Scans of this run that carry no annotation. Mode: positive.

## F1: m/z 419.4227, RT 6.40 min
over 40%: 417.2608
10 to 40%: 395.2126 388.2300 377.1698 363.1745 357.8435 297.7351 247.1268 193.0835 181.0912

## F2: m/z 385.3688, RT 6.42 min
over 40%: 383.2175 378.1228 337.1590 325.1698 239.0621 234.0704 233.1185 224.1198 206.0535 179.1367

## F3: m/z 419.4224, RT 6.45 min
over 40%: 417.2564 417.2167 275.1253 252.8699 166.0674
10 to 40%: 391.2903 378.0062 351.2418 313.1858 119.0468

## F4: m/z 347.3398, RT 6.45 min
over 40%: 345.2021 328.3743 315.2210 289.1252 283.2027 263.1487 261.1513 230.1170 201.0848 197.1314

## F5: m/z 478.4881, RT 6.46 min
over 40%: 475.2267 449.0792 434.2558 397.1852 371.1013 337.8202 330.2050 256.2607 121.1030 119.0164

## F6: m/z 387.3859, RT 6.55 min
over 40%: 385.2327 385.1813 259.1260
10 to 40%: 385.2864 316.1620 305.2036 288.1682 287.1216 260.1382 234.0892

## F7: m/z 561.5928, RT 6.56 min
over 40%: 529.3364 527.8175 519.0221 288.9231 287.1920 220.9319 218.9269 189.1637 187.1848 135.0528

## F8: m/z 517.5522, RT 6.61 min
over 40%: 500.8155 380.0192 379.1624 361.4348 267.2046 263.1219 259.9425 253.1254 191.1421 169.0133

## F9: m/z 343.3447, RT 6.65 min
over 40%: 341.2661 341.1907 327.2362 323.1389 319.3879 302.1795 301.1725 188.1496 145.1003 135.0828

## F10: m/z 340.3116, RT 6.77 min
over 40%: 321.2356 318.9393 310.1520 301.1351 266.1639 251.0457 205.1159 199.1327 178.1564 143.0650

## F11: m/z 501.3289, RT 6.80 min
over 40%: 498.3269 457.2439 401.1071 369.2389 362.9227 282.0556 239.8551 229.9735 118.0453 116.0540

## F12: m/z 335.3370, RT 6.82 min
over 40%: 275.1610 235.1293
10 to 40%: 333.2048 318.2141 317.2023 276.1647 247.1649 234.1569 233.1492 231.1699

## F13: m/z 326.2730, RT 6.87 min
over 40%: 324.2247 315.1523 307.1322 306.9369 287.2018 256.0110 223.1423 221.1187 199.1471 162.0979

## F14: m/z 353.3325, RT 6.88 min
over 40%: 329.4084 324.0993 308.1129 291.1710 263.1345 254.1201 244.9171 239.1806 199.1527 156.0920

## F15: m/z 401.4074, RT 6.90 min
over 40%: 399.2422 356.0916 338.0696 326.1577 322.1786 321.2256
10 to 40%: 388.0754 359.1569 352.8980 250.0982

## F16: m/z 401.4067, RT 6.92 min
over 40%: 399.2508 325.1571
10 to 40%: 356.0829 326.1603 293.1574 279.1820 271.1644 247.1769 179.0902 131.0840

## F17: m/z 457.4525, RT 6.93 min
over 40%: 425.2741 356.1161
10 to 40%: 455.1824 447.7622 437.1269 369.2120 355.1892 324.1530 301.1775 153.0639

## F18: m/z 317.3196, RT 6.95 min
over 40%: 315.1914 105.0700
10 to 40%: 301.2050 283.2039 283.1025 275.1373 246.9268 233.1445 173.1357 100.0788

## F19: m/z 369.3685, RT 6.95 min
over 40%: 367.2229 339.2209 331.9161 279.0758 277.1731 241.1204 213.1199 203.1040 172.1164 165.0675

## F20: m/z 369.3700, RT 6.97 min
over 40%: 261.0669 245.1153 166.0776 165.0677
10 to 40%: 353.2050 327.0692 279.0764 243.0576 116.0348 91.0516

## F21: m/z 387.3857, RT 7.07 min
over 40%: 385.2333
10 to 40%: 385.2956 385.1768 364.3952 341.1226 326.8674 325.9973 234.0866 223.1484 139.0408

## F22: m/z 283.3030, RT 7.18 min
over 40%: 266.2650 243.1763 227.1402 185.1347 182.9616 180.9993 175.1181 169.0674 163.0392 157.0981

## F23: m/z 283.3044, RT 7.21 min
over 40%: 217.2003 213.1738 193.1142 187.1166 183.1167 173.0939 171.0761 161.0989 155.0820 123.1188

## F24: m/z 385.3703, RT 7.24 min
over 40%: 339.1931
10 to 40%: 367.2246 340.1944 327.1928 298.1895 258.1548 257.1500
up to 10%: 383.2209 368.2278 315.1941

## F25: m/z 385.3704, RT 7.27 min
over 40%: 339.1922
10 to 40%: 383.2191 367.2260 340.1949
up to 10%: 368.2233 327.1906 313.1748 298.1850 259.1578 257.1501

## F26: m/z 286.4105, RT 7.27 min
over 40%: 284.3282 241.1509 193.9110 185.1237 152.9062 117.0681
10 to 40%: 261.2493 200.1507 175.0574 103.0506

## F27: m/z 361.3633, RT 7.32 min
over 40%: 315.1938 274.1886 235.1287
10 to 40%: 359.2182 343.2213 316.1955 236.1331 234.1549 232.1389 223.1284

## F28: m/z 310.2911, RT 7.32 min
over 40%: 228.1017
10 to 40%: 229.1034
up to 10%: 246.1151 230.0985 211.1147 182.1409 180.1350 156.1362 151.0902 137.0809

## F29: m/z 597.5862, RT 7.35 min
over 40%: 310.1812 228.1010
10 to 40%: 311.1836 229.1046
up to 10%: 312.1789 293.2128 246.1121 235.1278 230.1007 205.0873

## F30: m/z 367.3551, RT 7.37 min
over 40%: 343.2234 325.2137 293.2070 286.1734 263.9931 254.2083 214.0513 207.1671 177.8669 163.0718

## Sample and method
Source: Cyanobacteria
MS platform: maXis
Preparation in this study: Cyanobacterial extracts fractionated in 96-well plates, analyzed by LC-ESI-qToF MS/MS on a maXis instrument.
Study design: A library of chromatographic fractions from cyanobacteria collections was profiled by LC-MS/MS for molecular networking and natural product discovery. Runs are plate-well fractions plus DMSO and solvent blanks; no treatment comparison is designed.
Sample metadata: method: LC-ESI-qToF MS/MS, maXis
Dataset: Cyanobacteria
